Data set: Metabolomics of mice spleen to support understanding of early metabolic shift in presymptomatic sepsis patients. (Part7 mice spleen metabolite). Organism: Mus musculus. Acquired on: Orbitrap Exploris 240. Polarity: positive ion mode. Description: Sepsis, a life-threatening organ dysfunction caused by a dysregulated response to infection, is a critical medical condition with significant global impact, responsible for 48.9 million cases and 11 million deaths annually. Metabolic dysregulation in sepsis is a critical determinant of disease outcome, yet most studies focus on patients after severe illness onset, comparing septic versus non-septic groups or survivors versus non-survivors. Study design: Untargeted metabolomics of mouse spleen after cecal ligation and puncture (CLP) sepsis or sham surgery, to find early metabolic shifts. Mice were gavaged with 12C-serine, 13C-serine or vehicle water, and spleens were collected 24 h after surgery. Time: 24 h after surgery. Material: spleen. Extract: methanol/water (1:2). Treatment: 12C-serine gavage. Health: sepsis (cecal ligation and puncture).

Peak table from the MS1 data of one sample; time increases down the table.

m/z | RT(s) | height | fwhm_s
213.160 | 428 | 4.8e5 | 3
159.065 | 428 | 2.5e6 | 5
533.341 | 428 | 8.1e5 | 3
852.694 | 428 | 6.2e5 | 3
280.238 | 428 | 5.5e5 | 3
852.441 | 428 | 4.9e5 | 3
555.354 | 429 | 9.5e5 | 3
219.138 | 429 | 9.0e5 | 3
229.227 | 429 | 8.8e5 | 3
366.176 | 429 | 7.8e5 | 3
373.090 | 429 | 7.7e5 | 3
552.843 | 429 | 7.4e5 | 3
921.869 | 429 | 7.0e5 | 3
335.134 | 429 | 5.4e5 | 3
627.688 | 429 | 5.1e5 | 3
921.668 | 429 | 4.8e5 | 3
229.143 | 429 | 4.7e5 | 4
301.162 | 429 | 4.1e5 | 3
796.960 | 429 | 3.6e5 | 3
658.882 | 429 | 2.7e5 | 3
768.392 | 430 | 9.3e5 | 3
768.226 | 430 | 7.2e5 | 3
332.197 | 430 | 6.4e5 | 3
922.070 | 430 | 5.0e5 | 3
922.271 | 430 | 3.9e5 | 3
241.141 | 430 | 3.5e5 | 4
753.885 | 430 | 2.7e5 | 3
577.367 | 430 | 7.2e5 | 3
223.130 | 430 | 5.0e5 | 5
107.085 | 430 | 4.7e5 | 6
321.131 | 430 | 4.5e5 | 3
830.357 | 430 | 4.4e5 | 4
830.557 | 430 | 3.0e5 | 3
536.343 | 430 | 2.9e5 | 3
615.340 | 430 | 2.9e5 | 3
659.175 | 430 | 2.8e5 | 2
830.457 | 430 | 2.7e5 | 3
163.075 | 430 | 2.7e5 | 5
599.380 | 431 | 6.8e5 | 3
378.238 | 431 | 3.3e5 | 3
621.393 | 432 | 5.0e5 | 3
805.681 | 432 | 4.9e5 | 3
830.255 | 432 | 3.0e5 | 3
805.431 | 432 | 3.7e5 | 3
472.302 | 433 | 8.3e5 | 3
273.167 | 433 | 6.6e5 | 5
117.091 | 433 | 4.0e5 | 5
643.406 | 433 | 3.9e5 | 3
782.756 | 433 | 3.7e5 | 3
331.142 | 434 | 7.8e5 | 3
233.115 | 434 | 3.4e5 | 3
207.159 | 434 | 3.0e5 | 7
637.429 | 434 | 3.0e5 | 3
332.197 | 435 | 1.8e6 | 3
155.047 | 435 | 1.5e6 | 3
177.112 | 435 | 1.2e6 | 3
103.039 | 435 | 1.0e6 | 3
199.094 | 435 | 9.1e5 | 3
327.170 | 435 | 9.0e5 | 3
354.179 | 435 | 8.6e5 | 3
127.015 | 435 | 6.4e5 | 3
121.050 | 435 | 4.6e5 | 3
101.060 | 435 | 3.9e5 | 7
98.984 | 435 | 3.4e5 | 3
366.181 | 436 | 3.4e5 | 3
613.429 | 436 | 1.2e6 | 3
88.022 | 436 | 1.2e6 | 3
179.961 | 436 | 6.5e5 | 3
163.061 | 436 | 5.0e5 | 3
336.165 | 436 | 4.5e5 | 3
225.018 | 436 | 4.4e5 | 3
181.071 | 436 | 4.2e5 | 3
189.037 | 436 | 4.0e5 | 3
133.065 | 436 | 3.8e5 | 3
211.094 | 437 | 1.0e6 | 3
179.107 | 437 | 9.7e5 | 5
151.112 | 437 | 7.7e5 | 4
223.130 | 437 | 6.5e5 | 3
133.101 | 437 | 5.7e5 | 3
189.112 | 437 | 5.4e5 | 3
202.144 | 437 | 5.4e5 | 4
93.070 | 437 | 4.3e5 | 4
183.102 | 437 | 4.2e5 | 9
123.117 | 437 | 3.5e5 | 9
142.123 | 437 | 2.8e5 | 3
217.143 | 437 | 2.8e5 | 3
727.608 | 437 | 2.8e5 | 3
231.207 | 438 | 2.2e6 | 3
651.872 | 438 | 7.6e5 | 3
225.043 | 438 | 7.6e5 | 3
203.128 | 438 | 5.5e5 | 3
725.380 | 438 | 5.2e5 | 5
171.102 | 438 | 5.0e5 | 4
842.052 | 438 | 3.7e5 | 3
265.035 | 438 | 3.3e5 | 3
367.238 | 438 | 2.4e6 | 3
204.105 | 439 | 9.0e5 | 3
452.241 | 439 | 4.7e5 | 3
195.138 | 439 | 3.5e5 | 6
101.096 | 440 | 1.7e6 | 3
172.133 | 440 | 1.6e6 | 4
227.125 | 440 | 1.5e6 | 3
185.115 | 440 | 1.1e6 | 3
155.107 | 440 | 9.3e5 | 7
83.086 | 440 | 6.5e5 | 3
195.099 | 440 | 5.9e5 | 3
109.101 | 440 | 3.6e5 | 15
173.117 | 440 | 3.6e5 | 7
163.977 | 440 | 2.7e5 | 112
154.123 | 440 | 2.6e5 | 4
213.160 | 440 | 7.9e5 | 3
146.118 | 441 | 4.1e5 | 5
213.149 | 441 | 3.1e5 | 9
198.149 | 442 | 1.0e6 | 3
129.091 | 442 | 7.4e5 | 3
780.200 | 442 | 1.3e6 | 3
780.400 | 442 | 1.1e6 | 4
651.368 | 442 | 1.0e6 | 3
780.600 | 442 | 7.9e5 | 3
87.044 | 442 | 2.8e5 | 5
89.071 | 443 | 1.6e6 | 3
780.000 | 443 | 1.3e6 | 3
177.127 | 443 | 8.6e5 | 4
186.149 | 443 | 6.4e5 | 4
779.796 | 443 | 4.8e5 | 4
255.207 | 444 | 2.4e6 | 3
222.146 | 444 | 1.9e6 | 3
207.159 | 444 | 1.3e6 | 3
183.138 | 444 | 1.1e6 | 3
151.096 | 444 | 5.5e5 | 24
201.148 | 444 | 5.4e5 | 3
627.444 | 444 | 2.5e6 | 3
261.127 | 444 | 2.0e6 | 3
95.085 | 444 | 1.1e6 | 4
225.043 | 444 | 5.6e5 | 2
289.212 | 445 | 1.2e6 | 3
767.729 | 445 | 5.6e5 | 5
900.288 | 446 | 1.8e6 | 3
796.759 | 446 | 1.7e6 | 3
862.695 | 446 | 1.6e6 | 4
798.449 | 446 | 1.2e6 | 6
479.321 | 446 | 1.2e6 | 3
767.803 | 446 | 1.1e6 | 6
828.508 | 446 | 1.1e6 | 5
941.165 | 446 | 9.8e5 | 3
739.848 | 446 | 8.5e5 | 5
863.067 | 446 | 6.9e5 | 4
769.061 | 446 | 6.8e5 | 4
797.258 | 446 | 6.0e5 | 4
798.867 | 446 | 5.7e5 | 5
476.241 | 446 | 4.4e5 | 3
739.669 | 446 | 2.6e6 | 4
828.228 | 446 | 2.6e6 | 3
796.566 | 446 | 2.5e6 | 5
766.916 | 446 | 2.5e6 | 4
796.372 | 446 | 2.4e6 | 4
828.388 | 446 | 2.1e6 | 5
796.297 | 446 | 2.1e6 | 3
350.181 | 446 | 2.0e6 | 3
796.643 | 446 | 1.9e6 | 3
828.147 | 446 | 1.8e6 | 3
739.705 | 446 | 1.8e6 | 3
862.651 | 446 | 1.7e6 | 3
739.740 | 446 | 1.6e6 | 3
355.136 | 446 | 1.6e6 | 3
767.212 | 446 | 1.4e6 | 3
862.821 | 446 | 1.4e6 | 3
796.682 | 446 | 1.4e6 | 3
739.525 | 446 | 1.3e6 | 3
767.323 | 446 | 1.3e6 | 3
798.409 | 446 | 1.2e6 | 5
739.561 | 446 | 1.2e6 | 3
862.864 | 446 | 1.2e6 | 4
769.135 | 446 | 1.1e6 | 3
767.285 | 446 | 8.1e5 | 4
798.639 | 446 | 4.8e5 | 5
740.383 | 446 | 4.5e5 | 4
828.307 | 447 | 2.2e6 | 3
739.598 | 447 | 2.2e6 | 4
828.468 | 447 | 2.2e6 | 3
828.187 | 447 | 2.1e6 | 3
766.842 | 447 | 1.4e6 | 3
739.776 | 447 | 1.4e6 | 5
862.904 | 447 | 1.3e6 | 5
862.737 | 447 | 1.3e6 | 4
739.920 | 447 | 1.0e6 | 3
900.333 | 447 | 9.6e5 | 5
900.206 | 447 | 9.3e5 | 3
850.612 | 447 | 8.8e5 | 3
941.214 | 447 | 8.8e5 | 5
796.721 | 447 | 8.5e5 | 4
714.232 | 447 | 7.3e5 | 4
767.360 | 447 | 5.7e5 | 3
863.025 | 447 | 4.2e5 | 5
941.028 | 448 | 1.4e6 | 3
796.334 | 448 | 1.2e6 | 6
766.395 | 448 | 9.0e5 | 5
741.704 | 448 | 4.5e5 | 4
706.887 | 448 | 2.2e6 | 3
565.912 | 448 | 1.6e6 | 3
